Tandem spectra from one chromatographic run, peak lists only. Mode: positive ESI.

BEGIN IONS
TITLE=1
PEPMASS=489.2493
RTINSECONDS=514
99.0532 9
107.0820 15
121.1006 20
133.0991 10
137.1341 11
143.1032 9
149.1302 15
149.8752 9
163.1339 10
175.1470 16
193.1191 13
201.1617 16
214.1344 10
215.1833 12
217.1221 10
218.9960 10
227.1795 13
243.2107 12
253.1904 14
279.3319 9
311.1933 15
313.2122 100
314.2192 40
315.2291 19
331.2137 10
351.3033 15
358.2237 9
374.1607 10
379.2940 12
380.2410 9
397.2910 12
435.2472 10
450.1989 10
455.3391 9
456.3380 9
487.2419 14
END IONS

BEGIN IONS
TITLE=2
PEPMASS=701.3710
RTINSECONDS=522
228.0508 2
230.1177 2
237.0502 3
264.2408 3
278.1503 2
298.1053 2
347.0991 4
350.6876 3
360.1903 2
362.2663 8
364.2458 2
375.2517 3
379.1488 3
391.2384 4
404.3847 2
413.2831 2
414.3101 3
456.1061 3
458.3248 2
460.3500 3
467.4553 2
468.2464 2
483.7411 3
487.2099 2
506.2858 2
520.5996 2
527.2058 2
539.3229 13
541.3304 2
545.2384 2
557.2956 2
575.2615 3
581.3251 2
648.3776 2
698.8658 3
701.3707 100
END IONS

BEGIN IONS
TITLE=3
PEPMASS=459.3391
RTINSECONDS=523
82.0249 5
97.9976 6
113.9769 5
133.1000 8
137.0922 4
139.0425 5
144.0583 6
150.1382 5
159.1096 5
165.0922 5
173.0602 4
173.1356 5
186.1052 5
187.1534 5
199.1510 4
223.8974 6
229.2050 4
241.1039 4
243.1827 5
269.1771 4
285.1291 4
319.1951 4
319.2519 6
320.1582 5
333.1375 4
339.2313 4
344.1857 5
351.2081 5
368.0952 5
377.2508 4
385.3223 4
388.1973 4
401.1694 4
414.3668 4
416.7007 5
459.3430 100
END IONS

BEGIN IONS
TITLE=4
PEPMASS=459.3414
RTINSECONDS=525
131.0508 6
132.1065 6
133.0564 6
135.0821 6
137.1341 5
139.0800 6
139.0987 6
146.1198 5
147.1163 6
163.0121 6
185.1275 6
189.0972 6
191.1748 6
195.0725 7
199.1508 6
229.1598 9
238.1545 13
256.2105 7
257.2137 6
259.2388 7
280.1565 6
282.1429 6
284.2738 6
322.2458 6
350.2178 5
353.2038 7
373.2615 5
374.6954 5
383.3375 5
385.3421 10
386.4720 7
399.1851 7
413.3315 6
416.1976 7
448.1600 6
459.3421 100
END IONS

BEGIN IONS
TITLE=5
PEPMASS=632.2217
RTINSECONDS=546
104.1053 15
117.0715 28
133.0884 7
145.0648 40
146.0673 14
163.1084 7
173.8585 9
177.0897 100
178.0956 8
179.1059 27
184.0722 7
189.0878 10
192.1158 8
192.9570 7
278.0690 43
280.0726 12
288.2252 7
292.0880 33
293.0915 9
293.1200 8
294.0830 12
327.6885 8
349.2316 31
426.1281 12
428.1417 8
453.1381 9
456.7087 8
468.1697 52
469.1773 22
470.1688 39
471.1729 14
502.1672 8
570.4915 8
614.1836 8
614.2156 12
616.1963 13
END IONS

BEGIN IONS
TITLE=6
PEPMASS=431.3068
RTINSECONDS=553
95.0100 12
95.0840 16
106.0472 89
108.0875 13
109.0976 19
116.0338 67
117.0660 13
121.0634 12
139.1060 14
145.0606 100
146.0622 21
158.0333 13
163.0688 46
167.1417 19
181.0527 14
188.0720 12
193.0290 14
195.1725 19
199.1469 12
226.1098 13
226.9205 14
233.2237 31
240.0682 12
251.2311 60
280.2625 56
287.2375 14
298.2724 24
299.2853 16
326.2708 24
333.1774 12
339.2642 12
356.2663 18
357.0703 12
371.3400 15
413.3022 15
429.3254 20
END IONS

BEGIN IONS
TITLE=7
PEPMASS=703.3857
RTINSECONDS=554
104.1031 7
120.1596 8
129.1102 7
146.9909 7
165.1253 7
182.0973 7
315.0640 7
337.2716 7
339.2128 9
347.8967 8
350.2215 8
364.2886 15
365.1226 7
369.0834 8
370.0770 8
391.2462 7
393.1791 7
407.1726 10
410.2135 10
421.1230 7
444.0665 7
451.7059 8
459.2599 8
491.0124 7
496.3496 7
501.3155 8
509.2105 7
516.4307 7
534.3314 9
541.3259 14
542.3418 9
546.3168 7
569.3266 7
617.3067 9
667.7896 7
703.3918 100
END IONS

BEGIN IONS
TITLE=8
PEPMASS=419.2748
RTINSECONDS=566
104.1044 10
107.0874 11
110.0595 11
120.0813 20
123.1102 12
135.9192 9
145.1026 9
162.9484 9
166.0709 9
171.1380 10
180.9588 9
184.0604 10
187.1503 9
187.7817 11
210.0985 10
218.1200 9
226.1812 9
238.0394 10
250.1785 9
251.9675 9
252.9593 10
261.0917 9
266.0938 10
285.2596 9
293.1151 10
313.2025 9
317.2404 21
346.2150 13
347.1810 11
353.1697 10
353.2033 9
359.2592 9
368.6744 10
372.1366 11
373.3455 9
419.2750 100
END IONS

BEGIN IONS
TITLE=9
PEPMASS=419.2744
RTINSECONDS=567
95.0817 10
105.0648 8
111.0188 9
118.0898 10
120.0782 8
124.1158 9
131.0530 10
141.0017 8
149.1253 11
151.0405 8
160.1115 8
162.9460 9
170.9588 8
172.1197 10
211.1429 8
214.9495 10
231.2134 10
232.0847 8
240.0279 9
257.0574 8
263.1031 8
265.1901 8
267.1716 10
277.1732 8
281.2286 9
285.1960 8
320.3037 10
321.2436 8
323.2246 10
337.2046 10
342.1477 9
342.2559 13
348.0522 9
359.3115 9
385.1754 9
419.2739 100
END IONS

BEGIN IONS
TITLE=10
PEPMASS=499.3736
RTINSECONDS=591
104.1014 5
136.9318 4
146.0623 5
169.0981 5
175.1586 4
184.0684 9
185.0114 5
195.1199 5
211.0740 5
251.8672 6
255.0032 5
257.1412 5
273.0919 5
279.0666 4
295.2194 5
312.1884 5
325.1537 8
352.1403 4
352.1926 6
354.0565 5
361.2364 5
362.1853 5
363.0710 4
399.3126 5
440.5262 6
455.3285 8
455.8561 5
463.1979 5
465.1336 5
468.3501 5
469.3587 45
470.3712 9
487.9301 5
497.2742 6
497.3618 5
499.3737 100
END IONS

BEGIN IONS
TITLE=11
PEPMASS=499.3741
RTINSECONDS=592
109.0964 7
117.9972 9
135.1098 7
139.0848 8
151.1483 7
184.0740 8
185.0763 7
186.0809 11
187.0040 7
198.1973 8
245.0837 7
254.1595 9
256.0981 7
261.0634 7
274.1275 8
289.1747 9
293.1192 7
304.1903 7
318.1237 8
320.9734 7
328.3049 8
330.6858 7
339.3633 7
343.0313 7
373.2119 7
396.9883 7
403.8895 7
409.2000 9
437.1199 7
469.3669 47
469.4433 10
470.3741 9
475.2711 7
497.2164 7
497.3749 10
499.3736 100
END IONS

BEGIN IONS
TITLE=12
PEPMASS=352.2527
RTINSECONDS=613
93.0691 81
105.0702 66
107.0886 62
109.1001 78
117.0684 53
119.0852 54
121.0990 65
122.0981 70
125.0991 53
133.0978 72
135.1220 60
137.1320 62
145.1010 100
147.1138 99
149.1305 53
150.9798 55
151.1459 60
153.0310 57
154.1272 58
159.1144 77
163.1462 59
168.0658 54
177.1161 94
179.0339 55
187.1519 81
194.0940 53
202.0752 53
206.1789 60
222.0485 67
245.1585 59
247.1232 53
261.2243 98
271.1573 58
283.1603 56
319.1884 58
352.2475 61
END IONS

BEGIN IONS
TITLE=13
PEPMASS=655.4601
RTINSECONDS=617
95.0856 3
139.1120 3
149.1322 3
185.0052 2
199.0293 2
205.0116 3
239.0621 2
247.2435 4
251.0673 2
261.2187 5
265.2578 5
271.0863 5
283.2629 3
284.0874 3
324.2555 2
327.2273 2
333.1516 3
335.1156 3
335.1696 9
335.2632 4
336.1829 5
337.1808 70
337.2714 2
338.1852 21
339.1798 5
351.2469 13
352.2532 22
353.1982 5
353.2592 3
354.1926 4
355.1919 100
356.1976 19
357.1934 4
373.2032 8
638.4584 3
655.4550 8
END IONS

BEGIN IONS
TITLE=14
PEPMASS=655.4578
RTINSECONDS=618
95.0848 4
135.1136 4
137.1334 4
149.1302 6
163.1464 7
165.1612 4
173.1301 4
185.0096 4
243.2110 4
247.2360 6
261.2182 13
265.2453 10
271.0881 3
283.2625 8
301.1414 11
323.2487 4
324.2651 4
327.2278 6
335.1818 10
335.2706 4
337.1812 71
338.1829 15
339.1865 10
351.2497 14
352.2629 6
353.1888 11
354.1962 4
355.1930 100
355.2661 4
356.1951 24
357.1988 10
371.1894 5
372.1880 4
373.1989 8
375.2408 6
655.4573 6
END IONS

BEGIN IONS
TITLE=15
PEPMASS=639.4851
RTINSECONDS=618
95.0275 7
156.0728 8
164.1104 7
165.0925 23
187.0120 8
210.1565 7
221.1369 8
266.0781 7
318.3044 7
319.2223 9
321.2100 17
321.2760 7
323.2590 12
335.2600 7
337.2081 15
337.2735 16
338.2657 12
339.2191 100
340.2234 19
343.2100 19
349.2335 8
355.1305 7
355.2018 10
357.2281 75
358.2351 33
362.2482 12
369.0989 8
370.6892 10
375.2395 29
376.2509 10
377.2430 9
391.2123 7
394.2403 7
421.1558 12
447.3736 8
639.4816 22
END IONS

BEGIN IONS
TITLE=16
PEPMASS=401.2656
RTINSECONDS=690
93.0746 9
117.9602 8
118.9597 13
120.0835 8
121.0851 8
125.0209 13
126.0253 8
136.1186 10
147.1136 9
149.9553 11
159.0066 10
166.0921 9
167.0310 10
199.0293 9
208.0779 9
215.1184 8
219.2135 8
233.0303 8
237.2182 9
239.2308 8
246.8820 7
259.1105 9
265.2481 8
276.1085 7
299.1354 11
309.9719 8
319.2605 8
320.1613 7
339.2600 8
341.2426 8
355.9882 8
357.2044 13
358.6824 8
399.2243 9
399.3015 16
401.2640 100
END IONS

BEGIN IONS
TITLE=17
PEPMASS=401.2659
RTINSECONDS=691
91.0568 7
95.0877 7
96.0456 7
98.9622 7
109.1001 7
113.0615 17
118.0748 6
119.0815 6
119.9157 8
120.0812 7
121.1020 7
125.0205 13
126.0326 8
127.0518 7
130.9939 9
133.1114 7
135.1118 7
137.0526 8
139.0542 7
143.0794 7
162.9689 7
166.0862 7
191.0237 8
222.0956 7
229.0575 7
275.1023 6
299.2272 7
314.2143 9
331.2162 8
361.1189 12
375.1996 8
376.9728 7
383.1031 9
394.0112 7
399.3101 9
401.2672 100
END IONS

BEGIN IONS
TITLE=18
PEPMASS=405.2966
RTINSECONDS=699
96.0143 14
98.9819 9
125.0010 10
125.9874 10
162.1046 10
165.0001 8
171.9713 9
173.0940 10
174.9926 9
176.9808 9
184.9191 10
189.1244 11
199.0317 7
222.0569 9
229.0904 12
231.1771 9
244.0636 9
245.1424 8
247.9420 8
249.0795 9
250.0655 10
256.0830 9
258.8260 9
268.1277 8
281.9290 7
288.2015 9
295.1130 9
303.1264 8
321.2186 7
333.1734 11
339.2108 8
340.3814 8
344.1324 8
363.1708 10
403.3257 9
405.2952 100
END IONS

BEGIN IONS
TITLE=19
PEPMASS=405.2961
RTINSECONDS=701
92.0572 9
112.0264 9
123.1169 10
136.9315 10
140.0614 8
143.1054 12
145.1074 9
155.0141 9
155.9261 8
166.0050 8
168.0396 9
171.1349 9
177.1580 10
178.9962 12
181.9979 10
189.0424 8
189.1665 9
199.1130 8
216.1372 7
225.9810 8
231.2073 8
232.1331 8
232.9879 9
269.1669 9
299.1767 8
314.7991 7
315.2722 11
323.2274 7
339.1796 10
340.2295 8
343.1979 10
345.2505 9
352.2888 10
403.1939 8
403.2937 8
405.2980 100
END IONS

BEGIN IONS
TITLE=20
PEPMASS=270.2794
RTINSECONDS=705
95.0867 40
97.0651 64
107.0916 44
110.0680 38
111.0784 44
116.1088 34
129.0686 41
131.1154 49
133.1091 36
134.9556 36
135.1094 37
145.1056 54
146.9571 34
147.9879 40
151.9434 40
157.0982 40
159.0728 39
159.1120 54
159.9707 36
159.9933 39
163.1118 56
166.9827 78
167.9676 37
168.9826 58
177.1672 44
178.2260 41
181.0901 41
185.1409 38
188.1350 38
196.1736 36
200.0427 42
212.0452 37
215.1769 36
247.2415 39
258.0956 40
270.2775 100
END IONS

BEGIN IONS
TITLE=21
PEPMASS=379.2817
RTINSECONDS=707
91.0530 11
130.9984 9
141.9735 11
151.1481 10
155.0092 9
170.0322 9
170.9952 11
173.0627 9
178.8289 11
189.1327 10
192.0057 9
196.0064 9
202.9886 10
203.1783 11
232.0908 9
233.0761 10
238.0580 11
245.0678 10
264.1360 11
269.1185 10
277.1600 9
283.8515 10
306.2751 14
321.2802 11
325.1848 17
326.1791 11
335.1652 10
336.1497 14
339.2121 9
339.2206 10
340.2149 12
345.7052 9
350.2475 11
355.1940 9
357.2326 10
379.2797 100
END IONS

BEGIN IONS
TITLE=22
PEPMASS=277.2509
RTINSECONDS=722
48.0338 12
92.0592 11
95.0430 9
105.0751 9
119.0900 8
121.0259 22
124.0827 10
129.0764 11
131.0759 10
137.0992 9
137.1388 8
140.0710 8
143.0723 10
147.0825 10
149.0220 100
150.0266 17
151.9680 11
152.0817 10
154.0802 12
159.1071 8
163.1365 8
167.0261 9
171.8203 8
173.1334 9
174.8928 9
175.1584 10
186.1191 15
188.1145 9
196.0343 9
208.0954 11
219.0609 8
221.1192 9
222.1134 8
234.1310 13
249.1414 10
260.0589 11
END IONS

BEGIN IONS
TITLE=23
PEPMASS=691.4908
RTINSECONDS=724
102.0608 11
113.0575 12
175.0266 10
175.1239 9
191.0289 10
203.0676 9
238.9357 10
281.7920 9
291.0225 11
296.9356 10
306.7604 10
308.1756 14
313.2280 10
315.0423 10
321.2148 10
337.1579 9
341.0343 9
343.2329 11
344.2280 9
349.7264 11
369.2127 9
377.1304 10
377.2622 13
381.0316 10
409.0140 11
413.2621 9
464.3181 10
497.0689 9
507.7395 10
509.2142 9
512.2239 10
520.5215 10
522.5336 22
597.3688 10
651.8684 10
691.4968 100
END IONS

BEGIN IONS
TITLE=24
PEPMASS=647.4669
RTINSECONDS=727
110.0324 12
116.9843 8
158.9715 9
159.9831 8
162.9079 9
170.0269 8
177.1237 8
180.0242 12
189.1052 8
195.1195 8
208.1754 8
221.8081 7
229.0518 9
252.9625 9
255.0597 8
267.1553 9
271.1697 8
279.3449 8
303.1194 9
305.2307 9
307.2169 8
320.0760 9
320.2431 8
327.2080 7
328.2149 8
334.1685 10
335.1313 13
339.2831 23
341.1883 9
351.2485 8
359.3084 9
432.1917 8
536.0506 9
573.7338 8
586.3964 8
647.4709 100
END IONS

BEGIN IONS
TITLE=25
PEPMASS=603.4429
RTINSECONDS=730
109.0962 13
121.0699 13
145.1032 11
168.0835 13
169.1340 13
181.1114 11
184.1118 12
192.1434 11
194.9058 12
202.9290 11
204.1768 11
218.9841 12
271.1240 12
277.2063 13
289.1877 12
297.0969 11
301.1444 12
302.1357 13
308.1444 14
309.1991 11
321.2686 15
323.2526 11
335.2957 11
337.2605 12
352.2852 11
354.0184 11
378.0655 15
391.8123 12
395.8043 11
453.2447 13
460.2029 14
484.9131 11
516.1143 11
518.8817 12
600.7263 12
603.4409 100
END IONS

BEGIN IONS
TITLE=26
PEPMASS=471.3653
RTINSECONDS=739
112.0707 16
116.0425 13
133.0931 11
140.0714 13
141.0726 11
142.9416 10
157.1076 12
162.9907 10
165.0181 9
165.1330 9
187.0397 10
191.0045 13
202.0919 10
203.1530 11
209.0370 9
235.1078 12
251.0411 18
265.0382 12
268.2484 9
281.2789 13
284.9613 11
290.9789 10
303.1509 10
307.1134 12
316.7670 11
343.2299 11
355.2774 9
356.1650 12
361.0623 13
362.9760 12
363.1967 9
433.2383 10
447.0708 11
468.1905 12
469.2776 10
471.3666 100
END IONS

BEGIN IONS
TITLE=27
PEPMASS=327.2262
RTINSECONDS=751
78.0646 10
111.1145 10
121.0939 9
133.1228 9
136.1140 8
147.1137 8
161.1317 8
162.1224 8
165.1073 10
167.1441 9
176.9941 10
177.1633 9
181.8719 8
183.1744 8
186.2162 9
195.0744 8
195.1331 10
210.0036 9
210.8917 9
215.8743 8
217.1202 9
217.1935 9
220.8766 8
223.2493 8
228.8979 9
231.0865 14
234.0967 10
240.1049 8
261.8987 9
266.2529 8
267.1716 8
284.2922 17
296.7989 8
325.0921 8
325.2114 10
327.2273 100
END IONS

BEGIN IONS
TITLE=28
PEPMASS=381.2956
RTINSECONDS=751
130.9975 54
132.9975 24
135.1140 21
140.9841 38
141.0007 29
153.0220 28
155.0097 31
157.0125 22
159.0158 26
167.0042 24
167.0344 39
170.9933 97
172.9907 39
174.9871 47
176.9792 27
179.0048 28
181.0258 25
181.0517 56
182.9977 21
183.0394 23
185.0071 100
187.0005 35
189.0041 53
192.9969 26
197.0441 34
199.0221 43
200.9997 40
201.0198 26
203.0185 26
209.0832 24
210.0780 24
213.0171 28
214.0262 27
240.2189 28
241.0674 38
337.1601 26
END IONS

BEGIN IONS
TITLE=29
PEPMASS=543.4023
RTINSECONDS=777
111.0513 60
121.0994 63
155.0151 82
160.9083 65
164.9168 62
165.9805 63
170.9780 57
192.9525 76
199.0608 80
207.0566 68
218.0682 62
227.0258 62
235.8832 59
257.2845 61
266.1921 57
271.1739 66
284.0766 85
303.8889 63
323.1959 100
329.2706 60
352.2558 66
378.1818 61
384.2439 63
386.7886 61
399.9479 77
401.8384 73
405.2725 72
439.1164 60
445.1685 66
458.6946 57
474.3174 63
486.0823 59
488.8164 61
497.3750 62
506.2359 65
534.2892 63
END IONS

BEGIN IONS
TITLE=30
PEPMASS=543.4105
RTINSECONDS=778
116.0649 11
124.8954 10
134.0152 11
159.0027 9
163.1348 10
179.1410 14
184.8796 21
184.9607 9
188.1044 9
201.0401 14
205.0479 12
214.9182 13
231.0239 10
245.0437 9
248.8389 11
252.8749 12
269.9805 9
297.1353 11
298.8510 11
299.1190 11
301.2853 12
328.2219 14
330.9862 9
345.1330 10
353.1518 13
373.1657 10
375.0072 12
403.0786 13
404.1569 11
407.3165 10
437.2856 11
480.2581 11
497.2067 10
506.9474 10
541.4949 10
543.4061 100
END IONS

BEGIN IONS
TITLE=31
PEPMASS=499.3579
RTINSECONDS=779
143.9996 9
158.9565 9
165.9779 9
166.0752 8
169.0962 8
171.9226 9
173.0872 9
173.1212 10
180.8824 8
184.0751 8
184.8826 9
185.0175 9
189.1281 11
199.0215 8
227.8804 8
235.9382 9
245.9157 10
252.0190 8
257.1538 8
270.9251 11
272.9375 9
274.9710 8
275.2710 9
279.0966 8
287.0377 11
290.9556 11
306.8345 13
353.6599 8
356.0639 12
361.2891 8
363.2829 8
392.4700 10
403.2103 8
441.2141 9
497.3633 14
499.3580 100
END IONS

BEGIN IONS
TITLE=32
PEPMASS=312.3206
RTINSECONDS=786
102.0943 12
103.0505 11
116.1057 27
120.0845 15
130.9815 11
146.8692 11
149.0186 11
151.1420 16
153.1328 11
158.9879 12
159.1133 12
172.0795 15
175.0780 10
177.0139 12
189.0082 12
189.1476 14
200.1901 13
200.9699 12
200.9924 12
207.0941 13
210.0509 10
237.1829 11
238.1175 12
249.9190 12
254.1603 12
256.2568 14
271.1633 19
272.1506 11
273.2437 13
273.8716 20
278.2211 20
282.0704 12
285.2911 12
296.7319 11
310.3070 50
312.3221 100
END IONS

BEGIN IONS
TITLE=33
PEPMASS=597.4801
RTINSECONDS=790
101.0345 12
131.0360 12
132.9222 12
164.1393 11
176.9906 12
182.8985 11
188.0664 12
208.9862 12
226.0121 11
232.0767 11
255.1116 12
264.0884 12
291.9637 11
298.1300 13
299.1350 60
301.2087 18
303.2381 15
304.2358 12
314.9553 11
316.1372 13
317.2343 41
327.2469 15
350.3336 12
362.3026 13
385.7380 14
413.2469 11
416.2587 14
427.9259 12
431.2661 18
441.3314 12
467.1458 13
471.1283 14
508.1882 11
578.0988 13
595.3864 15
597.4788 100
END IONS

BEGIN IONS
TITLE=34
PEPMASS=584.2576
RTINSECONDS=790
224.1075 2
227.1172 5
253.1274 2
269.1069 6
271.1045 4
271.1415 3
286.1265 29
287.1292 6
297.1187 7
298.1264 4
299.1352 100
300.1381 22
301.1452 7
584.2616 4
END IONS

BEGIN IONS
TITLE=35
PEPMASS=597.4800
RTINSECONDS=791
115.0650 5
146.9030 5
147.1090 5
149.1375 5
161.1281 5
213.9669 6
243.0382 5
247.1615 6
266.2737 5
299.1337 5
300.1384 6
301.2137 5
301.2445 7
304.2312 8
309.3332 6
314.7511 6
315.1802 6
317.2353 10
319.2520 5
321.2415 6
337.1558 6
385.2077 6
391.1841 5
403.0275 6
422.3037 6
423.1985 6
428.0950 5
431.2737 8
437.0869 5
443.2549 5
470.2675 5
495.4318 5
534.1755 5
581.4734 6
594.3809 5
597.4777 100
END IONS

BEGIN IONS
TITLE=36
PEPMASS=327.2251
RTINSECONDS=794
80.0647 11
97.0994 11
105.0672 12
117.0951 11
117.9635 10
124.0830 10
129.0638 9
132.1007 11
133.9669 13
134.0612 10
137.1351 12
140.9556 10
143.1042 10
145.1086 11
146.9895 10
149.1231 9
150.0660 18
151.1394 9
158.1517 10
165.1110 9
175.1462 10
186.2167 19
192.8752 9
219.8861 12
225.1641 12
229.2074 10
233.8985 16
234.8891 9
244.8695 10
256.2583 20
261.8770 13
285.1397 11
286.2619 11
300.0652 11
325.2113 10
327.2234 100
END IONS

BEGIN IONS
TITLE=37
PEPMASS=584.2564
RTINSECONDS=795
211.0862 4
227.1097 4
271.1047 4
286.1282 24
287.1316 5
288.1422 7
297.1193 3
299.1354 100
300.1379 17
301.1501 28
584.2599 5
END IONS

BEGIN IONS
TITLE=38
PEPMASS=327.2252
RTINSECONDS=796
98.9534 7
114.9818 9
116.9705 10
118.9653 8
124.0863 8
131.0861 8
133.0988 7
135.1186 7
137.1363 13
148.0809 7
171.1290 8
172.9854 7
186.0899 7
187.0266 9
192.8561 7
203.8828 8
211.8871 9
220.8620 8
220.8837 14
223.1703 8
233.8919 8
238.8736 10
239.1430 9
240.2663 9
240.8736 8
251.9097 8
256.2583 18
266.1016 10
269.0181 7
270.2813 8
271.9112 7
281.1830 7
284.2935 11
285.2769 11
325.2098 10
327.2241 100
END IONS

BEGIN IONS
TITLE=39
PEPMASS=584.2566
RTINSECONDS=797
211.0839 3
226.1082 3
238.1125 2
239.1164 2
257.1239 2
285.1211 2
286.1268 24
287.1329 7
288.1429 4
289.1505 2
297.1143 2
299.1353 100
300.1396 18
301.1513 20
302.1544 4
584.2585 4
END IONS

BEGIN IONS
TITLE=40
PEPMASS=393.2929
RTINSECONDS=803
115.9620 4
121.1024 5
126.9836 5
128.9782 6
133.0163 5
140.1380 5
142.9800 6
143.0005 5
149.0214 100
150.0220 13
158.9899 6
163.0742 7
167.0304 12
170.9913 4
172.9750 5
173.0137 5
173.1241 5
187.0185 4
191.0990 4
199.0162 5
206.1128 4
211.0287 4
213.0461 5
226.2036 5
229.0686 5
230.1188 5
245.0876 5
249.1215 5
277.3101 5
279.1702 6
296.2387 5
309.1548 6
324.2587 5
331.1842 5
391.2085 5
393.2909 34
END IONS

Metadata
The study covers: Homo sapiens, Rattus norvegicus
Mass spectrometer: maXis
Preparation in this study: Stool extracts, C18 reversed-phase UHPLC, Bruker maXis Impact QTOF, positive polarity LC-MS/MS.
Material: stool
Method: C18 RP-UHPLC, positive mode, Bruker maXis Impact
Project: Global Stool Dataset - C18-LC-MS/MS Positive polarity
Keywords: Stool
